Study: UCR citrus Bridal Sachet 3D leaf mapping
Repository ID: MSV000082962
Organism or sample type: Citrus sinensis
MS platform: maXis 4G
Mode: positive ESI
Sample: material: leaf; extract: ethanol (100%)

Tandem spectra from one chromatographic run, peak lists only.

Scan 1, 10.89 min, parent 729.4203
87.043	0.101
89.064	0.134
157.042	0.083
189.128	0.087
199.001	0.097
243.134	0.090
265.155	0.141
369.841	0.152
507.091	0.087
633.846	0.090
669.343	0.087
669.791	0.141
678.824	0.087
729.424	1.000

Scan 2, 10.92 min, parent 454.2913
271.153	0.303
277.224	0.431
279.145	0.303
304.198	0.339
326.220	0.284
327.197	0.440
331.171	0.376
355.069	0.404
390.252	0.303
431.247	0.367
446.304	0.321
451.289	0.707
451.323	0.504
452.293	1.000

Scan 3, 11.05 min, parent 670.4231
171.062	0.027
177.111	0.028
199.098	0.036
234.199	0.021
262.109	0.020
271.158	0.037
331.165	0.036
435.216	0.024
597.327	0.037
666.479	0.029
667.437	0.033
667.474	0.044
668.456	0.023
670.422	1.000

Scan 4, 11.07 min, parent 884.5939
133.089	0.116
145.072	0.053
147.079	0.033
150.102	0.033
166.098	0.035
233.195	0.099
234.189	0.036
272.152	0.034
277.215	0.190
278.223	0.032
628.255	0.035
867.573	0.058
868.568	0.052
884.595	1.000

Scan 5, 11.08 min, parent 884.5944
89.061	0.158
119.043	0.034
121.056	0.037
133.086	0.049
177.116	0.060
191.109	0.044
233.187	0.058
234.201	0.046
277.217	0.126
278.215	0.033
867.495	0.032
867.574	0.097
868.567	0.032
884.592	1.000

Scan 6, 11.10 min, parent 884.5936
89.062	0.084
119.048	0.063
133.081	0.098
147.075	0.048
233.190	0.187
277.070	0.044
277.220	0.104
463.250	0.067
551.301	0.048
747.759	0.049
755.451	0.039
867.564	0.134
868.563	0.054
884.596	1.000

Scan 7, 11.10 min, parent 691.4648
89.056	0.287
121.067	0.256
133.090	0.644
233.187	1.000
265.172	0.442
278.220	0.264
299.194	0.287
423.708	0.248
586.403	0.264
607.534	0.302
647.428	0.295
673.463	0.256
689.510	0.388
691.471	0.504

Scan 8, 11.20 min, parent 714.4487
375.203	0.015
479.246	0.036
641.347	0.021
693.469	0.015
710.494	0.049
711.500	0.061
712.073	0.014
712.503	0.022
714.448	1.000

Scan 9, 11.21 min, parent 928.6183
107.085	0.093
177.116	0.133
233.187	0.136
245.044	0.130
245.948	0.126
259.210	0.189
262.116	0.093
277.215	0.166
278.213	0.113
705.029	0.096
756.778	0.096
757.465	0.100
926.514	0.093
928.619	1.000

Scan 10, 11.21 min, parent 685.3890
80.946	0.066
198.866	0.087
287.138	0.096
317.095	0.113
353.286	0.167
449.780	0.069
625.368	0.119
626.372	0.069
627.952	0.066
642.319	0.078
675.453	0.081
683.335	0.084
683.410	0.185
685.395	1.000

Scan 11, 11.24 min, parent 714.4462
89.059	0.019
133.086	0.036
155.069	0.016
177.113	0.018
233.187	0.016
287.146	0.023
347.167	0.018
710.493	0.073
711.502	0.065
712.497	0.020
714.447	1.000

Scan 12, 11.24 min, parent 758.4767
89.063	0.034
185.157	0.026
243.124	0.028
277.212	0.037
303.150	0.027
331.167	0.031
428.059	0.027
435.213	0.024
507.275	0.061
685.381	0.034
754.544	0.068
755.534	0.061
756.512	0.035
758.475	1.000
